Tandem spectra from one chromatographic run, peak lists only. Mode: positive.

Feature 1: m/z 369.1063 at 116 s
116.992:110 135.005:54 144.992:523 145.995:75 149.024:68 163.006:395 164.008:27 177.023:999 178.027:108 195.057:25

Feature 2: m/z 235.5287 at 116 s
116.991:98 124.951:161 132.920:83 135.006:287 142.964:202 144.991:145 150.934:68 152.952:53 160.979:113 163.005:999 164.008:47 166.969:75 170.962:65 177.023:60 178.056:75 184.984:86 188.976:61 190.058:69 190.093:44 192.074:53 202.995:87 212.981:71 216.075:54 218.055:64 218.090:82 230.994:171 233.076:113 233.104:69

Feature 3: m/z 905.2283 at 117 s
163.005:999 164.010:109 177.022:46 195.058:58 325.057:31 343.069:21 355.090:34 374.065:432 375.066:45 429.065:25 517.131:38 551.125:352 551.624:119 552.130:59 553.131:31 567.094:27 585.110:74 586.114:23 747.148:326 748.151:83

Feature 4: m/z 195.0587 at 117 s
83.011:66 108.997:41 110.028:245 123.002:116 138.028:999 139.032:51 195.059:276

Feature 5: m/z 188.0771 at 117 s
92.003:24 94.019:83 95.003:95 106.022:16 107.029:221 108.034:19 122.021:13 125.007:37 130.025:37 131.033:44 144.044:623 145.050:106 146.058:32 158.025:18 158.062:41 160.078:39 172.043:74 173.050:30 186.061:20 188.077:999

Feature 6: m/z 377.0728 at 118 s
88.993:82 110.028:136 116.992:80 124.951:46 135.005:369 136.012:84 138.028:54 142.963:59 144.992:182 145.995:50 160.979:61 163.005:999 164.008:252 176.047:113 195.058:584 202.995:59 215.025:112 218.972:48 221.078:213 230.994:65 236.982:58 249.004:50 249.074:75 254.996:73 273.009:183 375.147:93 375.190:64 377.073:239

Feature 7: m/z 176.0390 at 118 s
80.984:215 88.991:46 91.008:36 95.997:36 103.010:51 107.028:28 108.000:185 109.008:82 116.993:43 118.023:42 120.039:39 126.987:142 130.026:61 131.011:57 131.031:29 132.041:48 133.013:178 133.997:27 134.021:65 144.043:47 146.024:283 146.061:25 147.030:48 148.040:103 149.026:36 160.039:28 174.060:112 176.039:999

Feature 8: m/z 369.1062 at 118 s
116.992:104 135.006:36 144.992:584 145.996:61 149.024:92 163.005:252 164.010:23 177.023:999 178.027:139 195.057:25

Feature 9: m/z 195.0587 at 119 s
83.011:52 108.996:37 110.028:219 123.002:129 138.028:999 139.031:65 195.059:308

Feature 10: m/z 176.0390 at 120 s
80.000:58 80.983:229 88.991:78 91.007:43 95.998:66 103.009:43 108.001:645 109.009:105 116.992:63 117.016:32 118.023:40 120.039:43 122.020:39 126.014:57 126.986:144 130.026:59 131.011:34 131.033:48 132.041:37 133.014:293 134.021:86 146.024:323 147.030:77 148.040:115 158.026:34 160.040:32 174.060:123 176.039:999

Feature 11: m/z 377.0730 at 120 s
88.991:44 110.028:76 116.992:133 135.006:249 138.026:64 144.992:240 163.005:999 164.008:238 176.043:91 177.023:43 184.984:65 187.050:46 188.975:51 195.058:866 196.061:82 197.013:90 201.045:51 215.028:100 218.975:50 221.079:139 230.995:57 249.078:57 254.997:77 273.008:216 359.062:82 375.143:70 375.177:58 377.072:282

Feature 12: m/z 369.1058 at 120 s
116.991:84 135.007:24 144.992:501 145.995:69 149.024:67 163.005:128 177.023:999 178.026:121

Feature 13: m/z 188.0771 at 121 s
92.002:17 93.010:13 94.018:76 95.003:93 106.021:22 107.029:216 108.035:13 125.007:48 130.025:41 131.033:52 144.044:623 145.050:103 146.059:24 147.031:14 158.026:15 158.062:42 160.078:38 172.043:68 173.050:28 186.062:22 188.077:999

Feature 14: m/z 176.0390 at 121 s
79.999:55 80.984:115 88.991:49 91.008:23 95.998:26 103.009:47 107.029:21 108.001:999 109.007:109 116.992:38 117.014:27 118.023:23 120.039:43 126.014:66 126.987:51 130.026:30 131.033:23 132.006:24 133.014:312 133.998:35 134.021:53 144.045:37 146.023:196 147.029:67 148.040:160 158.025:22 174.060:78 176.039:516

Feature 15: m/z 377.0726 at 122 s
110.025:91 116.991:148 120.043:44 123.004:46 124.951:61 135.005:184 138.027:119 142.965:52 144.992:177 160.978:67 163.005:769 164.010:181 167.042:62 176.037:83 177.024:54 195.059:999 196.060:145 215.025:76 221.079:76 236.981:61 249.008:48 254.997:53 267.018:67 273.010:147 283.092:49 375.145:77 375.180:64 377.074:159

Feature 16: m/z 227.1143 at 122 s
67.997:122 86.011:698 86.047:265 103.010:136 105.024:134 114.014:480 114.050:307 116.992:144 120.039:168 121.024:215 124.950:331 135.005:372 136.074:552 142.965:274 143.045:149 144.990:144 153.104:175 160.979:128 163.006:313 164.074:281 170.036:441 180.072:152 190.092:132 199.117:338 212.044:145 215.068:689 217.049:141 227.114:999

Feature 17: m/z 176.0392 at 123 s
80.000:44 80.984:75 88.991:41 95.998:21 103.010:39 108.001:999 109.006:75 118.024:26 120.039:33 126.015:58 126.987:27 130.025:28 133.014:272 134.021:44 146.024:131 147.030:46 148.039:139 158.026:25 174.060:45 176.039:302

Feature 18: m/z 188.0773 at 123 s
92.003:28 93.010:19 94.018:67 95.003:99 106.021:18 107.029:221 108.033:15 122.018:14 125.006:51 130.025:42 131.009:14 131.033:55 134.021:16 144.044:573 145.050:105 146.057:23 147.031:17 158.026:17 158.062:41 159.065:12 160.078:39 172.044:72 173.050:31 186.062:26 188.077:999

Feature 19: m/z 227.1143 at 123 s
86.011:576 86.049:203 110.015:114 111.997:107 114.014:264 114.049:390 115.016:96 120.038:133 121.029:88 124.950:119 126.013:90 135.006:189 136.074:293 142.964:129 154.090:93 163.006:134 164.072:208 166.054:111 170.035:229 179.087:150 181.105:88 184.044:83 186.060:83 190.094:142 199.117:265 200.044:124 215.068:332 227.114:999

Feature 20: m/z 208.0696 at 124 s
91.007:224 94.018:40 103.010:38 118.023:36 119.008:675 120.009:56 122.019:60 125.028:46 130.028:39 134.021:99 134.058:41 136.038:71 138.018:57 146.024:80 147.008:999 147.057:79 148.011:92 148.039:96 160.041:60 162.057:84 164.040:46 164.075:151 178.054:49 180.070:36 188.040:41 190.056:75 206.091:56 208.071:66

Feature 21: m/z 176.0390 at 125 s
79.999:38 80.984:73 88.991:36 105.025:37 108.001:999 109.005:66 116.991:31 118.024:29 120.039:29 126.015:72 126.987:27 130.027:28 132.005:28 133.014:298 134.020:54 144.043:25 146.024:130 147.031:57 148.039:114 149.025:21 149.043:27 158.026:28 174.061:67 176.039:248

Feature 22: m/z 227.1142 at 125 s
70.012:121 86.012:447 86.047:196 114.012:258 114.049:383 125.029:166 136.036:149 136.074:470 140.033:145 141.028:134 142.965:149 143.044:150 144.044:132 153.105:191 154.085:137 164.074:202 170.035:458 179.087:206 180.071:143 184.045:147 186.062:140 190.093:134 191.091:123 199.116:337 200.045:168 209.101:121 215.069:391 227.114:999

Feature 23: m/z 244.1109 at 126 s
83.995:62 86.048:43 105.025:33 107.027:35 108.001:60 120.040:37 122.019:45 123.003:48 125.007:28 149.072:78 150.056:32 157.052:32 158.062:48 172.043:37 174.060:30 184.042:33 186.060:206 187.066:47 201.076:28 214.060:999 215.063:134 216.064:27 228.075:33 229.086:645 230.089:107 231.063:31 242.098:37 244.110:350

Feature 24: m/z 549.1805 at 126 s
138.028:32 163.006:304 164.009:29 195.059:999 196.062:101

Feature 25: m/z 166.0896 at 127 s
89.993:35 91.007:45 95.001:42 95.998:999 104.997:28 107.016:34 109.010:27 110.018:38 117.993:24 118.024:44 120.041:39 121.036:44 122.019:43 122.043:23 123.001:30 123.026:93 124.035:86 133.013:48 134.021:29 136.037:101 148.040:63 149.035:32 150.018:31 150.056:43 151.065:34 164.037:35 164.073:65 166.090:244

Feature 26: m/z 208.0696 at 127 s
91.007:225 110.017:27 117.014:28 119.008:737 119.032:30 120.013:32 122.019:35 125.030:29 136.036:33 138.016:46 145.034:25 146.024:69 147.008:999 147.054:27 148.011:58 148.038:45 149.047:31 150.056:31 160.041:66 162.058:50 163.055:30 164.035:26 164.072:64 165.069:28 190.058:54 206.055:39 206.127:40 208.070:66

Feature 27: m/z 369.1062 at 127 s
116.992:42 119.007:28 144.992:249 145.995:22 147.008:999 148.012:87 149.024:52 163.005:70 177.023:423 178.026:52 190.058:23 195.059:133 208.070:128

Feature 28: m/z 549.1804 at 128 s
138.029:36 163.005:279 164.009:33 195.059:999 196.062:105 311.050:36 329.062:47

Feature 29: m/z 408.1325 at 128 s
138.027:45 144.000:25 153.007:32 166.012:34 175.019:46 194.052:39 195.030:32 195.059:747 196.062:65 204.035:102 210.051:46 213.048:28 214.035:30 217.044:296 223.041:101 232.048:682 232.270:23 233.050:47 235.056:77 241.054:999 242.057:45 269.036:38 273.031:23 287.047:45 320.091:396 321.094:24 406.144:37 406.176:43

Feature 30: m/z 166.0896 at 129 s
79.002:33 80.986:44 89.994:37 91.007:42 94.019:32 95.998:999 103.010:40 106.020:30 110.017:37 121.036:34 122.042:36 123.025:70 123.049:37 124.039:55 125.006:33 130.025:32 133.014:60 134.024:46 135.059:32 136.036:90 138.019:37 148.039:70 150.016:33 150.052:31 151.059:44 164.019:61 164.074:101 166.090:161

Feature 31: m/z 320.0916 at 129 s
95.998:163 122.020:92 138.028:93 147.007:113 166.015:85 173.060:86 176.039:128 194.052:125 195.060:448 204.037:133 204.071:125 214.060:100 232.049:147 241.053:112 260.067:254 262.086:104 272.106:120 274.093:167 287.052:92 300.070:100 300.104:241 300.140:96 301.101:97 302.086:220 303.096:98 304.105:101 318.120:999 318.157:702

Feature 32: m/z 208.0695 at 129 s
91.007:286 118.023:55 119.008:718 120.010:66 122.018:70 125.030:50 134.022:74 136.037:79 138.018:57 140.033:51 146.024:59 147.008:999 147.057:48 148.009:93 148.039:81 150.056:66 151.027:153 152.034:65 160.041:81 162.022:56 162.058:99 164.036:56 164.072:91 165.070:48 190.057:86 206.056:80 206.090:73 208.067:60

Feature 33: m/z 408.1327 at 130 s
138.029:34 144.002:20 153.007:24 166.013:37 175.018:28 194.050:41 195.059:634 196.061:75 204.034:102 210.050:47 214.033:31 216.036:27 217.044:451 218.048:33 223.042:91 232.048:726 233.049:30 235.058:82 241.054:999 242.056:40 243.050:30 269.035:40 273.030:30 287.047:52 320.092:399 321.092:39 406.144:33 406.168:33

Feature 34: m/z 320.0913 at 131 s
80.984:86 95.999:96 136.037:114 138.027:103 194.050:126 195.058:333 204.035:166 204.072:162 225.137:77 232.048:129 232.075:86 241.053:182 243.087:109 244.076:89 258.089:102 260.070:109 272.109:113 274.090:126 276.102:112 300.103:182 302.085:142 302.124:136 303.088:87 303.119:96 304.140:78 318.080:197 318.119:999 318.152:574

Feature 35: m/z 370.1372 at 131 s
119.009:22 144.991:52 147.008:999 148.011:100 163.006:71 177.023:58 195.059:102 197.100:21 208.070:111 209.071:20

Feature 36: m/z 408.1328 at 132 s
138.028:56 153.007:24 166.012:35 175.018:28 194.052:44 195.059:782 196.061:90 204.035:123 210.050:49 214.033:28 216.038:36 217.044:394 218.048:42 223.043:78 232.048:761 233.050:31 234.046:26 235.056:98 241.054:999 242.056:48 243.050:21 269.036:35 273.032:22 287.047:52 320.092:432 321.094:37 406.140:39 406.175:50

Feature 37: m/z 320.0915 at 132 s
95.998:130 160.043:71 173.058:121 188.042:78 190.062:82 194.052:77 195.060:422 205.069:73 232.046:117 241.054:191 244.078:92 256.074:81 258.092:73 260.068:79 272.073:94 272.113:76 274.089:145 275.121:94 276.102:118 300.068:73 300.111:101 302.088:140 302.122:87 303.113:77 304.093:81 313.083:100 318.086:264 318.120:999

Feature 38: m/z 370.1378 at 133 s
86.049:21 119.007:47 138.027:26 144.991:60 147.008:999 147.039:23 148.011:118 163.005:90 176.038:26 177.024:88 177.070:27 190.056:36 195.058:160 196.061:21 197.102:41 208.070:124 368.136:25

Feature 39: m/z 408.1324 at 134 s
138.028:52 144.001:24 153.006:42 166.012:26 175.019:30 194.052:35 195.059:999 196.062:110 204.034:80 210.050:46 216.036:50 217.044:207 218.047:22 223.041:79 232.048:511 233.050:26 235.056:46 241.054:830 243.050:21 269.037:20 273.030:25 287.046:42 320.091:317 321.093:37 406.142:41 406.175:70

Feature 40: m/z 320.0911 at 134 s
112.032:98 134.021:146 138.023:90 152.035:85 173.060:116 190.058:81 195.058:438 202.063:94 204.037:141 232.070:144 241.054:109 244.075:81 256.081:100 258.093:171 260.069:96 272.105:113 274.121:110 275.094:76 276.106:82 300.106:199 301.107:98 302.088:92 302.121:92 303.082:76 304.101:217 318.079:238 318.119:999 318.147:665

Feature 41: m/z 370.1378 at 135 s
83.995:46 86.048:73 90.008:76 116.991:45 119.008:48 129.026:88 138.029:119 144.992:298 147.008:999 147.041:134 148.012:94 149.022:48 162.058:39 163.006:285 176.038:78 177.023:433 177.069:47 178.026:84 188.039:47 190.056:36 195.059:664 196.064:62 197.100:322 208.069:101 223.083:55 225.096:46 324.106:47 368.143:101

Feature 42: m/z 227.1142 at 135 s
86.012:111 86.048:103 120.040:111 121.035:117 122.020:77 122.043:189 124.072:103 132.039:69 134.046:205 135.052:153 136.062:384 137.069:999 138.072:75 144.046:68 147.057:106 148.063:247 149.072:925 150.077:111 161.074:288 162.081:94 163.090:901 165.069:154 179.089:146 180.072:86 191.088:519 209.102:121 215.067:244 227.114:280

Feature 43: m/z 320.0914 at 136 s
95.998:107 110.017:98 120.041:102 136.038:104 166.053:86 173.059:106 178.054:99 187.070:149 195.058:487 225.134:130 230.091:120 232.073:92 241.056:115 258.091:117 260.073:143 272.108:133 274.089:85 276.104:104 300.101:186 300.146:102 301.104:149 302.084:141 302.120:149 303.118:109 304.103:184 304.139:90 318.121:999 318.151:793

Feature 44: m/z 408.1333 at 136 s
138.028:67 195.059:999 196.062:132 204.036:33 210.051:22 217.043:36 232.048:172 241.054:254 242.056:29 320.093:106 406.179:81

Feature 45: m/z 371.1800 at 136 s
83.995:78 86.047:134 90.007:91 110.027:44 116.991:54 119.010:45 129.026:153 138.029:109 144.993:317 147.008:999 147.041:209 148.010:87 149.023:48 163.005:187 176.039:98 177.023:739 177.071:101 178.026:81 195.058:633 196.061:64 197.101:369 198.105:75 208.070:131 223.084:53 225.098:76 256.075:55 369.106:41 369.138:73

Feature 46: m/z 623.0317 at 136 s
163.006:71 195.059:240 289.923:47 290.906:41 331.940:66 351.944:74 393.959:141 413.967:128 415.965:129 455.981:129 457.973:47 475.988:202 477.982:382 540.003:828 541.006:78 558.015:279 559.018:42 620.238:63 623.032:999

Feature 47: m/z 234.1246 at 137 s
80.984:246 107.999:338 109.009:238 122.019:518 123.026:335 136.037:425 137.022:552 144.045:238 146.024:348 148.040:480 160.043:616 162.022:245 162.057:314 172.044:293 174.059:262 176.039:339 186.062:321 188.042:388 188.077:321 188.112:225 189.047:234 190.057:476 204.075:231 217.044:322 218.053:251 232.074:999 232.108:803 234.124:733

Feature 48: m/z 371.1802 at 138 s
83.995:127 86.048:195 90.008:118 116.992:63 119.008:57 120.039:112 129.027:183 138.028:129 144.992:409 147.008:761 147.040:225 148.015:85 148.040:68 149.025:89 163.006:141 176.039:56 177.023:639 177.071:183 178.028:74 195.059:999 196.060:90 197.100:526 198.103:62 208.069:81 223.083:165 225.095:69 352.109:52 369.137:129

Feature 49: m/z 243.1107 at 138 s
83.995:616 86.048:524 98.929:397 107.031:82 108.000:207 116.945:77 120.041:137 123.002:90 132.063:129 136.038:115 137.025:81 150.018:87 158.061:114 172.045:122 186.062:392 187.045:105 187.067:124 198.064:79 199.057:95 200.041:85 200.077:97 214.060:999 215.061:127 229.047:75 229.084:582 230.092:84 231.066:83 241.109:90

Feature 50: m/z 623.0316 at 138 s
163.006:60 195.059:201 289.922:57 331.937:98 351.946:62 353.941:48 393.958:151 413.966:100 415.964:130 455.980:129 457.975:58 475.987:186 477.983:317 540.003:838 541.006:112 558.014:299 620.234:49 623.032:999

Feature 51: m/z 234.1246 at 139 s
108.001:356 120.039:337 122.019:532 132.042:233 133.013:217 134.022:329 136.038:229 137.022:257 146.023:283 147.030:233 148.039:449 159.059:211 160.042:839 161.048:387 162.056:351 172.043:212 174.060:313 176.038:340 186.064:230 189.073:233 190.057:339 216.041:305 216.079:252 217.045:272 218.055:218 232.072:999 232.109:659 234.125:706

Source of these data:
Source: Pseudomonas fluorescens
Instrument: impact HD
Extract: 50% methanol in water
Material: ground coffee culture extract
Time: day 7
Data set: Paenibacillus and Pseudomonas | coffee culture | MS POS
Accession: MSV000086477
